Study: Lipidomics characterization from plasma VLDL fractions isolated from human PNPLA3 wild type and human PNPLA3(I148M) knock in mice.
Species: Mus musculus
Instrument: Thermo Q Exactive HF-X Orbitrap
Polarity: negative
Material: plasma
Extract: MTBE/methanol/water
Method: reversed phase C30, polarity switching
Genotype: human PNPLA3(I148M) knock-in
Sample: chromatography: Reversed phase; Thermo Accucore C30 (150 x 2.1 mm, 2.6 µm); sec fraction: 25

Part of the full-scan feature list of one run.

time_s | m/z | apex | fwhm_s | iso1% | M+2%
1401 | 494.8528 | 8.5e4 | 6 | - | -
1402 | 247.7947 | 8.4e4 | 25 | - | -
1403 | 213.0992 | 1.1e5 | 15 | - | -
1403 | 522.9110 | 1.1e5 | 16 | - | -
1403 | 201.1130 | 9.4e4 | 11 | - | -
1403 | 727.6008 | 8.0e4 | 16 | - | -
1403 | 536.8862 | 8.0e4 | 8 | - | -
1403 | 789.8080 | 7.9e4 | 8 | - | -
1403 | 854.9629 | 7.6e4 | 7 | - | -
1403 | 361.1484 | 7.4e4 | 9 | - | -
1403 | 208.0494 | 6.4e4 | 7 | - | -
1404 | 598.5486 | 1.1e5 | 35 | - | -
1404 | 204.9701 | 1.1e5 | 9 | - | -
1404 | 253.0892 | 9.1e4 | 10 | - | -
1404 | 301.5250 | 8.7e4 | 9 | - | -
1404 | 501.4419 | 6.9e4 | 8 | - | -
1405 | 248.9494 | 2.9e5 | 19 | - | -
1405 | 570.5175 | 1.7e5 | 94 | - | -
1405 | 498.7853 | 1.4e5 | 5 | - | -
1405 | 250.9807 | 1.2e5 | 35 | - | -
1405 | 626.5808 | 1.1e5 | 15 | - | -
1405 | 225.8970 | 9.6e4 | 9 | - | -
1405 | 584.8414 | 8.1e4 | 9 | - | -
1405 | 429.3574 | 7.9e4 | 9 | - | -
1405 | 736.5862 | 1.1e5 | 18 | - | -
1405 | 258.1215 | 1.0e5 | 6 | - | -
1405 | 247.0941 | 8.8e4 | 21 | - | -
1406 | 200.9190 | 1.1e5 | 50 | - | -
1407 | 780.7527 | 1.7e5 | 87 | - | -
1407 | 556.8713 | 1.1e5 | 49 | - | -
1407 | 494.9709 | 9.3e4 | 9 | - | -
1407 | 402.9851 | 8.5e4 | 5 | - | -
1408 | 224.9746 | 1.8e5 | 18 | - | -
1408 | 300.9761 | 1.2e5 | 18 | - | -
1408 | 358.0876 | 8.3e4 | 5 | - | -
1408 | 399.9603 | 8.1e4 | 6 | - | -
1408 | 400.1089 | 8.0e4 | 9 | - | -
1408 | 490.8588 | 7.9e4 | 20 | - | -
1409 | 496.4827 | 1.3e5 | 27 | - | -
1409 | 919.9060 | 1.3e5 | 61 | 68 | -
1409 | 303.1317 | 7.3e4 | 5 | - | -
1410 | 243.1173 | 1.0e5 | 9 | - | -
1410 | 578.8695 | 9.1e4 | 7 | - | -
1410 | 212.9877 | 7.4e4 | 6 | - | -
1410 | 342.0537 | 7.2e4 | 10 | - | -
1411 | 510.8824 | 1.2e5 | 41 | - | -
1411 | 230.0414 | 9.4e4 | 5 | - | -
1411 | 635.6357 | 8.8e4 | 27 | - | -
1411 | 697.6601 | 7.5e4 | 6 | - | -
1412 | 719.5870 | 1.0e5 | 22 | - | -
1412 | 304.1267 | 7.1e4 | 5 | - | -
1413 | 737.5814 | 7.1e4 | 10 | - | -
1413 | 269.1400 | 1.1e5 | 16 | - | -
1413 | 1011.8715 | 8.5e4 | 12 | - | -
1414 | 325.0342 | 1.1e5 | 10 | - | -
1414 | 733.7455 | 9.7e4 | 14 | - | -
1414 | 579.5731 | 9.6e4 | 19 | - | -
1415 | 514.9219 | 1.6e5 | 53 | - | -
1415 | 838.9487 | 9.5e4 | 30 | - | -
1416 | 262.0751 | 1.4e5 | 11 | - | -
1416 | 249.1498 | 1.0e5 | 8 | - | -
1416 | 584.8411 | 9.0e4 | 4 | - | -
1416 | 333.9388 | 9.0e4 | 9 | - | -
1416 | 613.5676 | 8.9e4 | 4 | - | -
1416 | 426.4036 | 6.7e4 | 5 | - | -
1417 | 798.6070 | 1.4e5 | 49 | - | -
1417 | 257.1256 | 1.1e5 | 45 | - | -
1417 | 691.6981 | 1.1e5 | 13 | - | -
1417 | 361.1486 | 8.2e4 | 11 | - | -
1418 | 429.1358 | 1.1e5 | 8 | - | -
1418 | 229.9375 | 7.1e4 | 8 | - | -
1419 | 236.1056 | 1.3e5 | 191 | - | -
1419 | 378.9187 | 1.2e5 | 20 | - | -
1419 | 426.9512 | 1.2e5 | 41 | - | -
1419 | 621.6201 | 1.1e5 | 38 | - | -
1419 | 204.9701 | 8.1e4 | 12 | - | -
1420 | 793.6298 | 1.3e5 | 17 | - | -
1420 | 426.9853 | 1.3e5 | 11 | - | -
1420 | 548.8830 | 1.2e5 | 12 | - | -
1420 | 265.1479 | 8.4e4 | 7 | - | -
1420 | 331.1129 | 8.3e4 | 10 | - | -
1420 | 454.4355 | 1.5e5 | 46 | - | -
1420 | 719.5874 | 1.1e5 | 7 | - | -
1420 | 208.0727 | 7.3e4 | 4 | - | -
1421 | 472.4079 | 8.3e4 | 17 | - | -
1421 | 383.3536 | 8.2e4 | 10 | - | -
1422 | 522.9110 | 9.8e4 | 10 | - | -
1422 | 467.9478 | 8.0e4 | 6 | - | -
1422 | 243.0603 | 7.8e4 | 9 | - | -
1423 | 229.9159 | 1.0e5 | 23 | - | -
1423 | 765.7340 | 7.9e4 | 6 | - | -
1423 | 372.1271 | 7.5e4 | 6 | - | -
1423 | 508.8687 | 6.6e4 | 12 | - | -
1424 | 521.9151 | 9.7e4 | 17 | - | -
1425 | 427.1567 | 1.1e5 | 36 | - | -
1425 | 399.9601 | 1.1e5 | 45 | - | -
1425 | 258.1212 | 1.0e5 | 8 | - | -
1425 | 697.6619 | 1.0e5 | 9 | - | -
1425 | 262.1238 | 9.6e4 | 7 | - | -
1426 | 212.9107 | 2.8e5 | 9 | - | -
1426 | 594.9638 | 1.2e5 | 71 | - | -
1426 | 244.1067 | 1.1e5 | 47 | - | -
1426 | 375.1642 | 1.0e5 | 17 | - | -
1426 | 215.1282 | 7.0e4 | 8 | - | -
1427 | 507.2078 | 2.0e5 | 66 | - | -
1427 | 484.9552 | 1.6e5 | 66 | - | -
1427 | 525.4710 | 1.2e5 | 52 | - | -
1427 | 315.1428 | 1.1e5 | 5 | - | -
1427 | 508.8940 | 1.0e5 | 18 | - | -
1427 | 247.7947 | 7.7e4 | 8 | - | -
1427 | 262.9895 | 1.3e5 | 15 | - | -
1427 | 403.1591 | 1.1e5 | 6 | - | -
1427 | 276.1036 | 1.1e5 | 8 | - | -
1427 | 304.1268 | 9.8e4 | 9 | - | -
1427 | 231.0487 | 8.5e4 | 15 | - | -
1428 | 585.5353 | 1.2e5 | 64 | - | -
1428 | 325.0343 | 8.8e4 | 11 | - | -
1428 | 355.1242 | 8.5e4 | 6 | - | -
1429 | 386.1300 | 1.3e5 | 17 | - | -
1429 | 736.5858 | 7.8e4 | 14 | - | -
1429 | 524.5141 | 7.4e4 | 4 | - | -
1430 | 224.9716 | 1.8e5 | 20 | - | -
1430 | 426.4042 | 1.1e5 | 6 | - | -
1430 | 201.1130 | 1.0e5 | 94 | - | -
1430 | 342.0533 | 9.5e4 | 10 | - | -
1430 | 202.9179 | 7.7e4 | 4 | - | -
1431 | 482.9579 | 1.8e5 | 41 | - | -
1431 | 253.0891 | 1.1e5 | 21 | - | -
1431 | 497.4402 | 9.9e4 | 24 | - | -
1431 | 301.5245 | 8.3e4 | 27 | - | -
1431 | 361.1486 | 7.8e4 | 10 | - | -
1431 | 246.1212 | 7.1e4 | 5 | - | -
1432 | 556.8722 | 1.1e5 | 14 | - | -
1432 | 400.1091 | 1.1e5 | 16 | - | -
1432 | 623.5999 | 1.0e5 | 24 | - | -
1432 | 737.7034 | 9.8e4 | 7 | - | -
1432 | 763.6052 | 8.5e4 | 10 | - | -
1432 | 470.9137 | 7.9e4 | 5 | - | -
1432 | 383.3536 | 7.4e4 | 6 | - | -
1433 | 439.8895 | 1.2e5 | 46 | - | -
1433 | 384.0839 | 1.1e5 | 22 | - | -
1434 | 262.0751 | 1.6e5 | 8 | - | -
1434 | 498.7853 | 1.5e5 | 8 | - | -
1434 | 262.1238 | 1.1e5 | 57 | - | -
1435 | 224.9750 | 1.9e5 | 24 | - | -
1435 | 313.0469 | 1.3e5 | 6 | - | -
1435 | 470.9729 | 8.3e4 | 8 | - | -
1435 | 490.8588 | 8.0e4 | 14 | - | -
1436 | 727.6008 | 9.6e4 | 7 | - | -
1436 | 522.9112 | 8.8e4 | 13 | - | -
1436 | 506.8731 | 8.7e4 | 13 | - | -
1436 | 399.1503 | 7.4e4 | 7 | - | -
1437 | 584.8411 | 8.0e4 | 8 | - | -
1438 | 472.9364 | 1.3e5 | 84 | - | -
1438 | 378.9186 | 1.0e5 | 21 | - | -
1438 | 358.0870 | 9.4e4 | 11 | - | -
1438 | 507.8759 | 9.4e4 | 9 | - | -
1438 | 249.2131 | 9.1e4 | 10 | - | -
1439 | 514.4548 | 1.7e5 | 67 | - | -
1439 | 510.4977 | 1.0e5 | 38 | - | -
1439 | 247.7946 | 8.8e4 | 8 | - | -
1439 | 635.6363 | 7.3e4 | 5 | - | -
1439 | 458.3929 | 7.3e4 | 5 | - | -
1440 | 294.1794 | 1.3e5 | 58 | - | -
1440 | 494.8531 | 1.1e5 | 17 | - | -
1440 | 264.9345 | 1.0e5 | 24 | - | -
1440 | 249.1190 | 1.0e5 | 59 | - | -
1440 | 304.1268 | 9.1e4 | 8 | - | -
1440 | 237.0877 | 6.9e4 | 3 | - | -
1441 | 521.9146 | 1.2e5 | 22 | - | -
1441 | 492.8563 | 1.2e5 | 77 | - | -
1441 | 496.4827 | 1.1e5 | 20 | - | -
1441 | 588.8358 | 1.0e5 | 5 | - | -
1441 | 460.8921 | 9.8e4 | 10 | - | -
1441 | 344.0911 | 8.7e4 | 6 | - | -
1441 | 300.9760 | 7.6e4 | 14 | - | -
1441 | 613.5673 | 1.2e5 | 23 | - | -
1441 | 269.1402 | 9.7e4 | 18 | - | -
1441 | 213.0991 | 9.6e4 | 14 | - | -
1441 | 390.8707 | 9.0e4 | 10 | - | -
1441 | 315.1035 | 9.0e4 | 16 | - | -
1442 | 394.9763 | 9.6e4 | 8 | - | -
1442 | 208.0727 | 9.1e4 | 4 | - | -
1442 | 548.8831 | 8.0e4 | 5 | - | -
1443 | 542.8557 | 1.1e5 | 4 | - | -
1443 | 649.6516 | 9.5e4 | 9 | - | -
1443 | 620.8644 | 8.5e4 | 10 | - | -
1443 | 570.8902 | 7.9e4 | 20 | - | -
1443 | 247.0942 | 7.7e4 | 5 | - | -
1443 | 467.9488 | 7.2e4 | 7 | - | -
1443 | 229.1083 | 7.2e4 | 14 | - | -
1444 | 542.4863 | 1.7e5 | 52 | - | -
1444 | 482.4667 | 1.3e5 | 60 | - | -
1444 | 258.1213 | 8.2e4 | 11 | - | -
1445 | 231.0485 | 9.6e4 | 33 | - | -
1445 | 510.8821 | 9.5e4 | 13 | - | -
1445 | 277.1444 | 9.1e4 | 8 | - | -
1446 | 200.9191 | 1.2e5 | 93 | - | -
1446 | 429.3573 | 9.3e4 | 7 | - | -
1446 | 365.1352 | 8.3e4 | 13 | - | -
1447 | 358.0871 | 1.1e5 | 4 | - | -
1448 | 621.6196 | 9.8e4 | 18 | - | -
1448 | 253.0892 | 7.9e4 | 17 | - | -
1448 | 578.8700 | 6.9e4 | 6 | - | -
1448 | 863.8435 | 1.7e5 | 45 | - | -
1448 | 892.8769 | 1.1e5 | 10 | - | -
1448 | 598.5491 | 1.1e5 | 31 | - | -
1448 | 440.4196 | 1.0e5 | 36 | - | -
1449 | 245.9890 | 9.9e4 | 17 | - | -
1449 | 947.9377 | 8.3e4 | 10 | - | -
1449 | 426.4042 | 6.4e4 | 4 | - | -
1450 | 593.5889 | 1.1e5 | 13 | - | -
1450 | 793.6303 | 1.1e5 | 24 | - | -
1450 | 679.6626 | 9.5e4 | 11 | - | -
1450 | 212.9108 | 9.3e4 | 6 | - | -
1450 | 524.5134 | 8.7e4 | 15 | - | -
1450 | 444.9735 | 8.6e4 | 12 | - | -
1450 | 341.1085 | 7.9e4 | 6 | - | -
1451 | 458.8949 | 1.3e5 | 66 | - | -
1451 | 333.9386 | 8.0e4 | 5 | - | -
1452 | 224.9763 | 1.7e5 | 5 | - | -
1452 | 472.9364 | 1.3e5 | 13 | - | -
1453 | 248.8304 | 1.1e5 | 7 | - | -
1454 | 250.9807 | 1.2e5 | 27 | - | -
1454 | 613.5666 | 8.9e4 | 38 | - | -
1455 | 247.7943 | 8.8e4 | 6 | - | -
1455 | 490.8590 | 8.0e4 | 9 | - | -
1455 | 292.0904 | 1.3e5 | 57 | - | -
1455 | 510.8824 | 1.2e5 | 49 | - | -
1455 | 202.9180 | 7.5e4 | 16 | - | -
1455 | 462.3233 | 6.8e4 | 8 | - | -
1456 | 567.5368 | 1.4e5 | 29 | - | -
1456 | 838.9494 | 1.1e5 | 38 | - | -
1456 | 248.8287 | 1.1e5 | 82 | - | -
1456 | 257.1256 | 1.1e5 | 45 | - | -
1456 | 344.0910 | 1.1e5 | 15 | - | -
1456 | 294.9534 | 8.4e4 | 12 | - | -
1456 | 494.8526 | 8.1e4 | 8 | - | -
1457 | 429.3573 | 1.2e5 | 8 | - | -
1457 | 383.3534 | 8.7e4 | 5 | - | -
1457 | 506.8726 | 8.6e4 | 13 | - | -
1458 | 486.9522 | 1.2e5 | 26 | - | -
1459 | 471.1461 | 8.8e4 | 6 | - | -
1459 | 572.8879 | 7.8e4 | 7 | - | -
1460 | 426.9854 | 1.1e5 | 16 | - | -
1460 | 719.5878 | 1.1e5 | 24 | - | -
1460 | 375.1642 | 1.1e5 | 4 | - | -
1460 | 371.1691 | 1.0e5 | 19 | - | -
1460 | 358.0872 | 1.0e5 | 12 | - | -
1460 | 225.8970 | 9.4e4 | 5 | - | -
1460 | 204.9703 | 7.2e4 | 7 | - | -
1460 | 246.9776 | 6.3e4 | 7 | - | -
1461 | 595.5686 | 1.1e5 | 30 | - | -
1461 | 446.9065 | 8.5e4 | 8 | - | -
1461 | 510.4977 | 7.5e4 | 15 | - | -
1462 | 262.0753 | 1.5e5 | 16 | - | -
1462 | 224.9746 | 1.9e5 | 10 | - | -
1463 | 221.1543 | 9.5e4 | 36 | - | -
1463 | 212.9877 | 7.9e4 | 9 | - | -
1463 | 266.9105 | 7.1e4 | 6 | - | -
1463 | 276.1040 | 6.8e4 | 6 | - | -
1464 | 556.8710 | 1.1e5 | 25 | - | -
1464 | 522.9118 | 8.7e4 | 12 | - | -
1465 | 836.8158 | 1.5e5 | 20 | - | -
1465 | 736.5866 | 1.3e5 | 20 | - | -
1465 | 525.4713 | 1.1e5 | 33 | - | -
1465 | 243.0605 | 1.0e5 | 33 | - | -
1465 | 250.1603 | 9.8e4 | 7 | - | -
1465 | 497.4406 | 9.3e4 | 5 | - | -
1465 | 542.8555 | 8.7e4 | 21 | - | -
1465 | 399.1503 | 8.5e4 | 15 | - | -
1465 | 219.0983 | 7.5e4 | 8 | - | -
1465 | 229.1082 | 7.0e4 | 15 | - | -
1466 | 864.8467 | 1.5e5 | 51 | - | -
1466 | 249.1498 | 1.2e5 | 48 | - | -
1466 | 213.0991 | 1.0e5 | 22 | - | -
1466 | 626.5808 | 8.5e4 | 5 | - | -
1466 | 361.1489 | 8.2e4 | 9 | - | -
1466 | 494.8532 | 7.5e4 | 7 | - | -
1467 | 585.5355 | 1.1e5 | 35 | - | -
1467 | 651.6308 | 9.1e4 | 14 | - | -
1467 | 345.9831 | 6.7e4 | 6 | - | -
1467 | 362.8762 | 6.6e4 | 8 | - | -
1469 | 344.0910 | 1.3e5 | 13 | - | -
1469 | 208.0495 | 7.4e4 | 6 | - | -
1469 | 510.4977 | 1.3e5 | 5 | - | -
1469 | 208.0726 | 1.2e5 | 28 | - | -
1469 | 303.1319 | 8.0e4 | 3 | - | -
1470 | 814.6024 | 1.8e5 | 23 | - | -
1470 | 506.8725 | 1.3e5 | 11 | - | -
1470 | 300.9759 | 1.3e5 | 3 | - | -
1470 | 457.1668 | 1.1e5 | 19 | - | -
1470 | 246.1211 | 1.0e5 | 9 | - | -
1471 | 607.6043 | 9.7e4 | 9 | - | -
1471 | 301.5248 | 9.4e4 | 7 | - | -
1471 | 401.9257 | 8.2e4 | 10 | - | -
1472 | 426.9852 | 1.1e5 | 5 | - | -
1472 | 294.9535 | 1.1e5 | 17 | - | -
1472 | 230.0415 | 1.0e5 | 62 | - | -
1472 | 454.4356 | 9.8e4 | 10 | - | -
1472 | 737.7037 | 6.8e4 | 4 | - | -
1473 | 713.6211 | 1.8e5 | 19 | - | -
1473 | 378.9187 | 1.0e5 | 29 | - | -
1473 | 524.5134 | 7.6e4 | 12 | - | -
1473 | 315.1426 | 7.6e4 | 5 | - | -
1473 | 505.9041 | 6.4e4 | 7 | - | -
1474 | 891.8750 | 1.5e5 | 52 | 77 | -
1475 | 586.8383 | 1.4e5 | 115 | - | -
1475 | 496.4830 | 1.2e5 | 9 | - | -
1475 | 593.5892 | 1.1e5 | 6 | - | -
1475 | 710.6494 | 7.8e4 | 10 | - | -
1475 | 737.5824 | 7.5e4 | 4 | - | -
1475 | 341.1587 | 6.3e4 | 10 | - | -
1476 | 249.2138 | 8.7e4 | 6 | - | -
1477 | 224.9761 | 1.8e5 | 7 | - | -
1477 | 808.7843 | 1.4e5 | 168 | - | -
1477 | 304.1269 | 1.1e5 | 16 | - | -
1477 | 385.1346 | 9.3e4 | 6 | - | -
1477 | 525.4905 | 8.8e4 | 8 | - | -
1478 | 471.4048 | 2.1e5 | 56 | - | -
1478 | 248.8303 | 1.1e5 | 5 | - | -
1478 | 486.9526 | 1.0e5 | 13 | - | -
1478 | 553.5031 | 8.8e4 | 10 | - | -
1478 | 669.6301 | 7.4e4 | 10 | - | -
1478 | 426.4046 | 7.2e4 | 9 | - | -
1479 | 250.9645 | 1.1e5 | 17 | - | -
1479 | 400.1090 | 9.9e4 | 10 | - | -
1479 | 439.8892 | 8.8e4 | 12 | - | -
1479 | 365.1350 | 8.7e4 | 16 | - | -
1480 | 651.6311 | 8.2e4 | 8 | - | -
1481 | 386.1300 | 1.2e5 | 47 | - | -
1481 | 544.9670 | 1.2e5 | 22 | - | -
1481 | 245.9891 | 1.1e5 | 8 | - | -
1481 | 394.9759 | 7.5e4 | 11 | - | -
1482 | 262.0752 | 1.4e5 | 7 | - | -
1482 | 426.9852 | 1.2e5 | 16 | - | -
1482 | 588.8354 | 1.0e5 | 17 | - | -
1482 | 525.4711 | 9.4e4 | 5 | - | -
1482 | 317.9658 | 9.3e4 | 6 | - | -
1482 | 852.9654 | 8.8e4 | 6 | - | -
1482 | 212.9878 | 7.0e4 | 9 | - | -
1483 | 539.5056 | 1.4e5 | 81 | - | -
1483 | 702.5886 | 1.4e5 | 127 | - | -
1483 | 508.8948 | 1.4e5 | 18 | - | -
1483 | 492.8564 | 1.1e5 | 37 | - | -
1483 | 255.1097 | 9.6e4 | 4 | - | -
1483 | 485.1619 | 9.0e4 | 16 | - | -
1483 | 264.0951 | 6.9e4 | 9 | - | -
1483 | 357.2281 | 6.6e4 | 12 | - | -
1483 | 597.5459 | 2.6e5 | 151 | - | -
1483 | 681.6407 | 1.4e5 | 10 | - | -
1483 | 506.8726 | 1.3e5 | 6 | - | -
1483 | 247.7948 | 9.7e4 | 17 | - | -
1483 | 510.4979 | 9.5e4 | 13 | - | -
1484 | 248.9372 | 1.8e5 | 6 | - | -
1484 | 737.7039 | 9.9e4 | 21 | - | -
1484 | 301.5251 | 8.4e4 | 9 | - | -
1484 | 204.9700 | 7.4e4 | 6 | - | -
1484 | 586.9041 | 7.2e4 | 11 | - | -
1484 | 654.6116 | 6.7e4 | 9 | - | -
1484 | 390.8708 | 6.6e4 | 6 | - | -
1485 | 249.1499 | 1.4e5 | 15 | - | -
1485 | 262.9896 | 1.2e5 | 33 | - | -
1485 | 490.8587 | 9.9e4 | 15 | - | -
1485 | 237.0877 | 7.5e4 | 17 | - | -
1486 | 215.1283 | 1.1e5 | 33 | - | -
1487 | 455.1518 | 1.8e5 | 15 | - | -
1487 | 300.9762 | 8.2e4 | 8 | - | -
1487 | 399.9603 | 8.0e4 | 4 | - | -
1488 | 333.9388 | 9.8e4 | 5 | - | -
1489 | 557.5035 | 1.4e5 | 47 | - | -
1489 | 623.5991 | 1.4e5 | 7 | - | -
1489 | 594.9639 | 1.2e5 | 35 | - | -
1489 | 579.5732 | 1.1e5 | 43 | - | -
1489 | 248.8300 | 1.1e5 | 19 | - | -
1489 | 593.5894 | 1.0e5 | 14 | - | -
1489 | 323.0361 | 9.0e4 | 10 | - | -
1489 | 542.8556 | 8.4e4 | 6 | - | -
1490 | 522.9105 | 1.3e5 | 11 | - | -
1490 | 202.9180 | 9.1e4 | 18 | - | -
1490 | 714.6245 | 7.3e4 | 7 | - | -
1490 | 486.4237 | 1.6e5 | 80 | - | -
1490 | 243.0604 | 1.2e5 | 31 | - | -
1490 | 494.9708 | 1.2e5 | 9 | - | -
1490 | 892.8772 | 1.1e5 | 7 | - | -
1490 | 317.9656 | 1.0e5 | 7 | - | -
1490 | 439.8893 | 1.0e5 | 7 | - | -
1490 | 578.8701 | 8.7e4 | 10 | - | -
1490 | 641.5978 | 7.9e4 | 8 | - | -
1491 | 793.6302 | 1.5e5 | 33 | - | -
1491 | 1029.8730 | 1.5e5 | 12 | - | -
1491 | 468.4512 | 1.4e5 | 34 | - | -
1491 | 736.5873 | 1.3e5 | 8 | - | -
1491 | 225.8972 | 1.1e5 | 4 | - | -
1491 | 454.4357 | 1.1e5 | 24 | - | -
1491 | 467.9484 | 1.1e5 | 39 | - | -
1491 | 727.6005 | 1.0e5 | 27 | - | -
1492 | 710.6500 | 9.7e4 | 17 | - | -
1492 | 304.1266 | 9.3e4 | 9 | - | -
1492 | 315.1035 | 9.3e4 | 17 | - | -
